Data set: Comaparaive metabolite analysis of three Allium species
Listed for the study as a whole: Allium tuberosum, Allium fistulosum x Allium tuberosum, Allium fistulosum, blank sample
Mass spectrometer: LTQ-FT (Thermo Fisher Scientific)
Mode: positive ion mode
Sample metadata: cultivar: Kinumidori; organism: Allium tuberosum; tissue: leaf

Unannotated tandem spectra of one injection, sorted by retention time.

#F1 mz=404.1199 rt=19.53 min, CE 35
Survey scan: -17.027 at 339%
strong (>30%): 177.0725
medium (5-30%): 145.1730 283.2850 290.0207 291.0309 386.3896
weak (<5%): 368.2054 369.0642 376.9922 387.0086

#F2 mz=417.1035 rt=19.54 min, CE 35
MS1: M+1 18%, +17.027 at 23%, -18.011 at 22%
strong (>30%): 135.9809 251.0531 252.8770 289.2486 328.9015 369.1574 380.2774 381.1415 386.9380 390.2495 398.1829 399.0627 400.7556
medium (5-30%): 181.1411 201.2386 209.0499 255.3052 261.2771 357.1493 369.8653 374.1964 389.1301

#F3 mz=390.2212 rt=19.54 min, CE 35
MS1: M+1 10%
strong (>30%): 307.9741 354.0207 372.1667 375.0952
medium (5-30%): 210.2227 269.0941 283.9979 286.9911 301.1838 304.2213 306.2262 330.8867 342.8223 344.1317 344.9304 348.1107 356.7257 358.1454 358.9643 362.7574
weak (<5%): 233.1010 373.2887

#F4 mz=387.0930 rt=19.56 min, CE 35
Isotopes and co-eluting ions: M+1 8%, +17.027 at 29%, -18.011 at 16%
strong (>30%): 225.1568 351.1177 369.1170
medium (5-30%): 207.2204 333.2658 354.0307 355.9945 371.9933

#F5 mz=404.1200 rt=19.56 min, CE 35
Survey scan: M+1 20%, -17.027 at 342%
strong (>30%): 177.1580 291.0444
medium (5-30%): 202.2299 230.1638 242.1956 277.0519 283.2924 289.9699 329.9896 331.1115 334.1124 359.2824 362.0195 376.1261 376.9579 386.0141 386.9092
weak (<5%): 276.1990 318.1146

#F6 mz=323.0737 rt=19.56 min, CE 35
strong (>30%): 152.0134 194.0207
medium (5-30%): 105.0546 306.1797

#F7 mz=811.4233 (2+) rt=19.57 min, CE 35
strong (>30%): 679.8220 680.5066 736.3671 737.0634 788.1260
medium (5-30%): 666.0055 671.3149 722.6182 727.9132 737.9620 789.1710 793.0925 793.8560 801.7364 994.5031 1065.4634 1066.6196 1164.5443 1165.5537 1166.6531 1221.5043 1222.5894

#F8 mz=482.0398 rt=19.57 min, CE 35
strong (>30%): 440.9509 464.0249
medium (5-30%): 300.1297 319.0677 378.9247 418.0987 422.8973 435.7910 440.2913 445.4692 446.2690 463.2230
weak (<5%): 301.1171 320.2569 405.0923

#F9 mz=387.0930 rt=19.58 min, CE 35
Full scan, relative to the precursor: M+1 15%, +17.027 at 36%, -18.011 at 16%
strong (>30%): 177.0990 225.1551 351.0941 354.0266 369.1687 371.9801
medium (5-30%): 207.1492 333.1782 339.0248 339.9779 349.9934 352.9505 355.1267 355.9466 371.1275

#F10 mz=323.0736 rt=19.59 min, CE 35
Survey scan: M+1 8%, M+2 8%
strong (>30%): 152.0078 193.9759
medium (5-30%): 105.0378 306.0422

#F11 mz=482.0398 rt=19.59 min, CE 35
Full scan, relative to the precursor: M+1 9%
strong (>30%): 319.2044 440.8680 463.8338
medium (5-30%): 272.2250 300.1771 320.1547 379.0970 418.0591 422.7887 436.0273 445.2489 445.9958 462.8387
weak (<5%): 301.1143

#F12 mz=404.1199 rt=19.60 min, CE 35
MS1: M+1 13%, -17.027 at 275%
strong (>30%): 177.1326 291.1112 329.9232 331.0157
medium (5-30%): 202.2443 230.0846 249.0659 276.9904 289.9814 303.0953 305.0317 318.0849 347.0343 362.3505 368.9068 375.9897 377.0894 385.2516 386.2163 387.1377 389.0851
weak (<5%): 348.9529

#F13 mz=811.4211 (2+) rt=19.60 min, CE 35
strong (>30%): 680.0825 736.5782
medium (5-30%): 665.8279 666.5897 681.0552 722.5943 737.5343 787.8718 788.5446 793.3430 801.7283 1065.5474 1164.5582 1165.5814 1221.4792
weak (<5%): 793.9914 994.4405 1066.4712 1222.4940

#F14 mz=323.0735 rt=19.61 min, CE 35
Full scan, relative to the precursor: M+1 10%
strong (>30%): 152.0421 194.0093
medium (5-30%): 105.0606 306.1385
weak (<5%): 249.1237

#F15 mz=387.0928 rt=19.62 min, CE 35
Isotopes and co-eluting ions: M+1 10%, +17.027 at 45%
strong (>30%): 350.9859 353.9712 355.9405 368.8813 371.7980
medium (5-30%): 207.2151 225.1599 338.9892 339.9987 352.8870
weak (<5%): 177.1413

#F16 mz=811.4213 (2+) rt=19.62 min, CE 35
strong (>30%): 680.0732 736.6135
medium (5-30%): 665.7629 666.5236 681.0539 722.6558 727.6319 737.4619 787.8539 788.6145 793.1014 794.0054 801.9651 1065.4679 1164.5543 1165.5598 1221.6011
weak (<5%): 1066.5068 1166.5420

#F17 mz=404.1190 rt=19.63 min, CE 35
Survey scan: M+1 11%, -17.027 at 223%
strong (>30%): 177.0754
medium (5-30%): 145.0464

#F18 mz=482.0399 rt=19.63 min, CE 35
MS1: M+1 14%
strong (>30%): 440.8752
medium (5-30%): 300.2531 319.1561 320.2447 378.7965 384.0584 417.7918 423.0172 436.0318 446.2235 464.2434
weak (<5%): 254.1112 272.2960 472.4288

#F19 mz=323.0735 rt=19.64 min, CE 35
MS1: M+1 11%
strong (>30%): 152.0035 194.0156
medium (5-30%): 105.0664 306.1635
weak (<5%): 249.0462

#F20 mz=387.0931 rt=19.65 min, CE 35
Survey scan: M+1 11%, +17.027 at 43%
strong (>30%): 350.9772 354.0065 355.8732 368.9936 371.9454
medium (5-30%): 177.1281 207.2247 225.1604 339.0251 340.0575 353.1147 355.0820 356.6639 368.3883 371.1263
weak (<5%): 351.8602 373.1279

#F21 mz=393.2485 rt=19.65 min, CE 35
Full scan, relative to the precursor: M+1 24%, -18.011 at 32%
strong (>30%): 375.1310
weak (<5%): 347.0161

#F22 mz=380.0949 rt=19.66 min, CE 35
strong (>30%): 251.0549 311.9965
medium (5-30%): 305.0573
weak (<5%): 188.0820

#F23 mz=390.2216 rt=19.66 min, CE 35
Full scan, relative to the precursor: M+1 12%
strong (>30%): 209.0334 210.1044 226.9641 228.0471 372.1458
medium (5-30%): 191.2457 269.2356 308.2122 353.9306 354.8062 356.9844 358.9503 374.8833
weak (<5%): 301.0921 303.0941

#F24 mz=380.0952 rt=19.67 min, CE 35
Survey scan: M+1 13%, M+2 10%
strong (>30%): 251.0436
medium (5-30%): 188.1079 305.0605 312.0060

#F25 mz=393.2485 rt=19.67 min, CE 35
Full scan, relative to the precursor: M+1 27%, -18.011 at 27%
strong (>30%): 375.1915

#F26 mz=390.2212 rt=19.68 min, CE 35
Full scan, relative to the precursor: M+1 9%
strong (>30%): 209.2119 210.1214 226.9843 227.9771 371.9667
medium (5-30%): 148.9859 150.0966 191.1926 308.1077 375.0390
weak (<5%): 322.0023

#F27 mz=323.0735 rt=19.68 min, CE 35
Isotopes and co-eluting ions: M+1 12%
strong (>30%): 152.0128 193.9874
medium (5-30%): 105.0506 249.1016 306.1394

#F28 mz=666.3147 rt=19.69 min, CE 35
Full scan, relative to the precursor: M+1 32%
strong (>30%): 306.1440
medium (5-30%): 288.2303

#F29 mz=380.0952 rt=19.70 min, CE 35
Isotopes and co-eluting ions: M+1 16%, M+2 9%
strong (>30%): 251.0675
medium (5-30%): 305.0238 311.9702
weak (<5%): 188.0575

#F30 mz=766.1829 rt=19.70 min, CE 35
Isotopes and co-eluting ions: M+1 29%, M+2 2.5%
strong (>30%): 451.1685 462.3430 586.0443 603.3093 604.3019 614.3070 635.5599 701.4174 715.4378 716.7833 729.8640 734.3881 735.7894 743.8477 747.3553 748.3293 749.1710 753.8397 756.6560
medium (5-30%): 374.3846 705.2462 757.8911

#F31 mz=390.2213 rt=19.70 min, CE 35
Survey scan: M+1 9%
strong (>30%): 210.2658 227.1590 228.1094 372.0206
medium (5-30%): 150.1239 191.2252 192.1919 255.2344 269.2513 308.0410 325.1812 346.0082 357.0291 358.9651 373.0301 374.9622
weak (<5%): 125.1627

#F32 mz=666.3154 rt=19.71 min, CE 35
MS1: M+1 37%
strong (>30%): 306.1460
medium (5-30%): 288.2195

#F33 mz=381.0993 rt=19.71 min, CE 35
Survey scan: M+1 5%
strong (>30%): 251.0962 252.0962
medium (5-30%): 306.0471 313.0686

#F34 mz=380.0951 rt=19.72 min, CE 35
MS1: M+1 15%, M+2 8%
strong (>30%): 251.0912
medium (5-30%): 188.0999 305.0094
weak (<5%): 312.0163

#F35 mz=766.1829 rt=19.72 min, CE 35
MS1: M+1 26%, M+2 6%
strong (>30%): 555.4974 603.4765 676.1134 734.4093 748.3414
medium (5-30%): 257.0637 340.1178 364.2461 401.0868 443.1786 450.1620 554.3506 585.3408 586.4278 602.7289 604.5613 605.8510 695.5579 722.6763 728.1584 747.7256 751.1080

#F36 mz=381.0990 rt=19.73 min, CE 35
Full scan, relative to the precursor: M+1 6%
strong (>30%): 251.0792 252.0597
medium (5-30%): 306.0316
weak (<5%): 189.0870 313.0566

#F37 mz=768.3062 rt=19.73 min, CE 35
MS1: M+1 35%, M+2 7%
strong (>30%): 679.6876 750.0840
medium (5-30%): 287.2619 380.2200 423.0083 434.1641 499.8722 541.9078 578.4561 603.7555 615.3990 645.9371 647.2089 678.1605 687.1658 690.2718 701.2518 734.4675 735.1675 736.2364 743.9319 751.2188

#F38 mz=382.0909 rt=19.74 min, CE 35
strong (>30%): 253.0341
medium (5-30%): 251.1100 252.1333 307.0691
weak (<5%): 190.0469

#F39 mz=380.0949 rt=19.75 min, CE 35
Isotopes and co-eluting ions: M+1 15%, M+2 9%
strong (>30%): 251.0578
medium (5-30%): 188.0501 305.0658

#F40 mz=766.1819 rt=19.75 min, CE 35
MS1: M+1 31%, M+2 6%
strong (>30%): 450.5026 520.6138 604.2466 734.2979 735.8922 747.9602 749.0853
medium (5-30%): 264.1101 429.2593 438.8427 489.3268 521.2778 537.3643 556.1255 594.1256 603.3445 666.3698 694.3729 709.4243 722.1382 729.7258 731.8264

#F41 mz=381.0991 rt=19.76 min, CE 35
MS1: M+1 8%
strong (>30%): 251.0552 252.0441
medium (5-30%): 306.0947
weak (<5%): 189.0632

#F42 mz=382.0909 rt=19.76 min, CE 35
strong (>30%): 253.0506
medium (5-30%): 251.0315 252.1852 307.1205
weak (<5%): 190.0239

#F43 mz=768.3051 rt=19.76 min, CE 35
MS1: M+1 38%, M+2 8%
strong (>30%): 433.8851 473.1616 567.6009 740.6953 749.8130 750.4719 751.8179
medium (5-30%): 477.8455 558.2153 564.2570 569.0442 578.3498 590.1449 605.3068 606.3410 646.8398 681.8498 718.0912 722.1346 723.7125 732.3271 742.0989

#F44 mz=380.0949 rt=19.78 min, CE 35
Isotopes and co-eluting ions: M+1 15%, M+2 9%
strong (>30%): 251.0115
medium (5-30%): 188.0694 305.0208

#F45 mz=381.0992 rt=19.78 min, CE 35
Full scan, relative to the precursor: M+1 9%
strong (>30%): 251.0513 252.0674
medium (5-30%): 306.0420
weak (<5%): 189.1272

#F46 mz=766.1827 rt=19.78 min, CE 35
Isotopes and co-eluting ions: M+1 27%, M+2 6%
strong (>30%): 493.2424 518.1871 534.8374 555.5031 603.3865 672.5652 683.3116 734.2195 747.1166 748.1763 750.6029 751.8339 756.1689
medium (5-30%): 442.2963 458.7072 597.2176 636.9815 645.3900 702.4113 704.2123 705.3100 729.2084

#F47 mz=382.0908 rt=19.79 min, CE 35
strong (>30%): 253.0320
medium (5-30%): 190.1544 251.0182 252.2131 307.0901
weak (<5%): 314.0045

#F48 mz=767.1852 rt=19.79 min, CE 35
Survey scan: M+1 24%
strong (>30%): 748.8150
medium (5-30%): 467.2884 483.8810 528.1083 535.1132 552.6568 559.2427 575.0369 589.1828 594.9062 604.7297 605.3963 615.0186 616.4639 667.6075 684.3870 706.7071 720.2830 743.5474 749.5901 750.3055 754.3549

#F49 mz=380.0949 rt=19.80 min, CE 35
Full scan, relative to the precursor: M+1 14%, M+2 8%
strong (>30%): 251.0463
medium (5-30%): 305.0742
weak (<5%): 188.1003

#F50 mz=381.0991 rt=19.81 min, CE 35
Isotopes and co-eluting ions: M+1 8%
strong (>30%): 251.0743 252.0688
medium (5-30%): 189.0468 306.0565
weak (<5%): 312.9707

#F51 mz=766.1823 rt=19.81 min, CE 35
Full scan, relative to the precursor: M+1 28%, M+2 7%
strong (>30%): 734.2129 748.1627 749.1228
medium (5-30%): 339.0667 363.9908 444.4568 456.0737 462.1263 516.9846 518.8626 524.2333 558.5341 573.1478 584.6634 603.8184 625.8456 662.2396 678.5848 692.8123 735.2170 745.8419 757.1291

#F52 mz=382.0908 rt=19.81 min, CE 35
strong (>30%): 252.2029 253.1043
medium (5-30%): 190.1504 251.0786 307.1284 314.0482

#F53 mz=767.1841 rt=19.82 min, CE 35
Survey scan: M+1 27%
strong (>30%): 748.8288
medium (5-30%): 444.1547 484.3705 507.1930 518.8142 519.7993 529.7578 547.3781 574.9006 597.6188 605.2208 637.3040 638.1724 638.9506 644.5792 677.1528 686.9288 707.1900 723.1433 730.7469 734.5015 742.8535

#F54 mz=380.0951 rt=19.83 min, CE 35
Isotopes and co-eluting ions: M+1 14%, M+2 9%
strong (>30%): 251.0709
medium (5-30%): 188.0561 305.0961 312.0222

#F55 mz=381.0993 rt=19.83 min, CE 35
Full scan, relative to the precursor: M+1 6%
strong (>30%): 251.0877 252.0508
medium (5-30%): 306.0740 313.0240
weak (<5%): 188.1046 189.0284 305.0059

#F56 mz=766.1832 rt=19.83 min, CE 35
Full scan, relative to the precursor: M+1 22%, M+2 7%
strong (>30%): 586.0006 635.9968 748.4597 753.7377
medium (5-30%): 231.2327 301.2375 432.1250 439.9340 603.1021 612.3581 686.7032 691.5333 707.4008 720.2146 722.5424 729.4464 733.3145 734.3282 736.2194 745.9614 747.0678 754.3867

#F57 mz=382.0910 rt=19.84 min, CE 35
strong (>30%): 252.1511 253.0413
medium (5-30%): 190.1171 251.0935 307.0546 313.9619

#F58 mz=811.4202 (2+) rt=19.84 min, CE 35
strong (>30%): 680.1177 736.6122
medium (5-30%): 666.1223 681.0063 722.4029 723.0724 737.4778 788.1010 793.0944 801.7840 1065.5203 1164.5726 1165.5869 1221.5530
weak (<5%): 1222.6938

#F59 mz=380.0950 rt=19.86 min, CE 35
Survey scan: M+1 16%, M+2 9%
strong (>30%): 251.0151
medium (5-30%): 188.0081 305.0687 311.9168

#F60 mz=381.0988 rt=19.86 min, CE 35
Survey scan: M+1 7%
strong (>30%): 251.0698 252.0600
medium (5-30%): 306.1757 312.1049 312.9625
weak (<5%): 188.0739 189.1034 305.2101

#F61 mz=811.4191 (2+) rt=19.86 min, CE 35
strong (>30%): 680.1069 736.6418
medium (5-30%): 665.7934 666.5373 681.0546 722.6118 728.0020 737.5685 788.1090 801.8274 1065.4281 1164.5479 1165.5758 1221.5958 1222.6177
weak (<5%): 793.3898 794.0291

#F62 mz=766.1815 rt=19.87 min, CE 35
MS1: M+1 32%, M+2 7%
strong (>30%): 494.0643 528.3942 548.3694 612.4633 631.7938 734.4286 748.2554 749.1259 754.0090
medium (5-30%): 448.3746 474.1463 517.3022 543.4440 554.6330 571.3864 641.2404 685.1896 710.9174 719.7354 720.4268 722.4377 738.3436

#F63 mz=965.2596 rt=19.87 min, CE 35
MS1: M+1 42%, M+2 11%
strong (>30%): 443.4488 753.2928 803.3542 931.9173 947.0182 949.4677
medium (5-30%): 345.2157 461.1088 498.4865 530.7781 602.8112 623.3703 651.2537 657.0462 698.6858 725.3302 770.4843 784.2868 831.1409 899.6066 929.3051 947.6382
